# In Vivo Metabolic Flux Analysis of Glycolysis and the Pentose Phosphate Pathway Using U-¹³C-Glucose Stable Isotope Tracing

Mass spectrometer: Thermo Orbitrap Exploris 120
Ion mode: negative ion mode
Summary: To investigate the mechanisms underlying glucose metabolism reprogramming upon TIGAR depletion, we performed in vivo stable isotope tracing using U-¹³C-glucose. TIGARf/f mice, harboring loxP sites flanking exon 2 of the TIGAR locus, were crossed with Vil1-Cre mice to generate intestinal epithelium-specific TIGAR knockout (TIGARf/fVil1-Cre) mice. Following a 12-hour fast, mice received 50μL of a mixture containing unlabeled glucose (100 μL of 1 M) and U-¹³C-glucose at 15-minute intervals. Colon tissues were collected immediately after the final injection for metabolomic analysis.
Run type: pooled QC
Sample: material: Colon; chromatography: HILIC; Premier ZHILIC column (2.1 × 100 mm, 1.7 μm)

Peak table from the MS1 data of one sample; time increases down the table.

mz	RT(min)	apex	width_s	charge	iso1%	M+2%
94.9806	3.31	7.7e4	5	-	-	-
88.0405	3.32	1.4e5	3	-	-	-
89.0280	3.32	3.1e4	7	-	-	-
126.9050	3.32	1.5e5	9	-	-	-
119.0170	3.32	1.0e5	6	-	-	-
85.0295	3.33	1.5e5	3	-	-	-
98.9490	3.33	1.1e5	4	-	-	-
74.0248	3.33	9.0e4	4	-	-	-
87.0087	3.33	7.0e4	6	-	-	-
101.0244	3.33	6.7e4	4	-	-	-
73.0295	3.34	1.1e5	3	-	-	-
138.0196	3.34	3.4e4	7	-	-	-
144.8664	3.35	7.9e4	2	-	-	-
89.0275	3.35	4.5e4	9	-	-	-
146.8634	3.35	4.5e4	2	-	-	-
128.8714	3.35	3.1e4	2	-	-	-
84.9907	3.35	1.8e5	6	-	-	-
108.9019	3.37	1.2e5	2	-	-	-
129.8928	3.37	8.2e4	2	-	-	-
157.8625	3.37	3.0e4	3	-	-	-
156.8659	3.37	2.9e4	3	-	-	-
159.0300	3.38	3.3e4	4	-	-	-
71.0138	3.39	2.5e5	2	-	-	-
96.9221	3.40	2.3e5	2	-	-	-
96.9696	3.40	1.8e5	2	-	-	-
112.0152	3.40	1.3e5	6	-	-	-
118.8998	3.40	7.1e4	10	-	-	-
156.9308	3.40	5.4e4	12	-	-	-
108.9020	3.40	3.2e5	5	-	-	-
110.8990	3.40	2.2e5	5	-	-	-
98.9490	3.40	1.8e5	4	-	-	-
112.8961	3.40	3.8e4	6	-	-	-
150.8604	3.40	2.7e4	10	-	-	-
132.0666	3.40	2.6e4	3	-	-	-
99.9257	3.41	3.1e5	2	-	-	-
71.0138	3.41	2.6e5	2	1	6	-
148.8637	3.41	1.9e5	10	-	-	-
112.9231	3.41	6.2e4	2	-	-	-
156.9446	3.41	3.3e4	9	-	-	-
159.0425	3.41	2.8e4	15	-	-	-
100.9259	3.41	2.7e4	2	-	-	-
121.0156	3.42	3.0e5	7	-	-	-
82.0285	3.42	8.7e4	14	-	-	-
82.0298	3.42	5.2e4	6	-	-	-
154.9157	3.42	3.7e4	4	-	-	-
84.9906	3.42	3.2e5	6	-	-	-
104.0128	3.42	2.0e5	5	1	7	9
82.9541	3.42	1.7e5	2	-	-	-
134.0348	3.42	5.5e4	13	-	-	-
124.9880	3.42	3.4e4	6	-	-	-
136.0264	3.43	1.4e5	14	-	-	-
92.0128	3.43	1.4e5	14	1	13	18
83.0138	3.43	8.8e4	11	-	-	-
130.8825	3.43	7.7e4	5	-	-	-
98.9490	3.44	2.8e5	6	-	-	-
114.0560	3.44	1.7e5	5	-	-	-
115.0037	3.44	1.2e5	9	-	-	-
122.0347	3.44	8.1e4	10	-	-	-
144.0667	3.44	6.5e4	4	-	-	-
107.0125	3.44	5.2e4	13	-	-	-
126.0195	3.44	5.1e4	9	-	-	-
137.0106	3.44	4.1e4	14	-	-	-
142.0158	3.44	2.7e4	13	-	-	-
155.0240	3.44	2.5e4	11	-	-	-
158.9391	3.44	3.2e5	9	-	-	-
109.0156	3.44	1.8e5	14	-	-	-
112.9232	3.44	1.7e5	7	-	-	-
114.9494	3.44	5.9e4	8	-	-	-
103.0176	3.44	5.1e4	13	-	-	-
145.0393	3.44	4.7e4	13	-	-	-
70.9461	3.44	2.9e4	9	-	-	-
137.9866	3.44	2.6e4	9	-	-	-
133.0143	3.45	2.6e5	8	-	-	-
88.0404	3.45	1.8e5	7	-	-	-
73.0295	3.45	1.4e5	6	-	-	-
111.0088	3.45	1.1e5	11	-	-	-
149.0344	3.45	6.2e4	13	-	-	-
135.8840	3.45	4.8e4	9	-	-	-
111.0313	3.45	3.8e4	11	-	-	-
146.0244	3.45	3.1e4	17	-	-	-
95.0363	3.45	3.0e4	13	-	-	-
112.0153	3.46	1.5e5	4	-	-	-
119.0350	3.46	1.0e5	5	-	-	-
123.0314	3.46	2.9e4	13	-	-	-
138.0295	3.46	2.8e4	8	-	-	-
100.9260	3.46	8.4e4	5	-	-	-
127.8737	3.46	4.5e4	5	-	-	-
98.0248	3.47	1.2e5	3	-	-	-
97.9313	3.47	4.5e4	6	-	-	-
129.8707	3.47	2.6e4	4	-	-	-
114.0560	3.48	2.6e5	3	-	-	-
116.0353	3.48	1.2e5	2	-	-	-
101.9242	3.48	2.9e4	6	-	-	-
78.9590	3.48	3.1e5	8	-	-	-
112.9993	3.48	1.2e5	9	-	-	-
128.8999	3.48	5.7e4	3	-	-	-
131.0350	3.48	4.3e4	4	-	-	-
151.0261	3.48	3.6e4	5	-	-	-
105.0193	3.48	3.1e4	4	-	-	-
129.0194	3.49	2.4e5	9	1	8	-
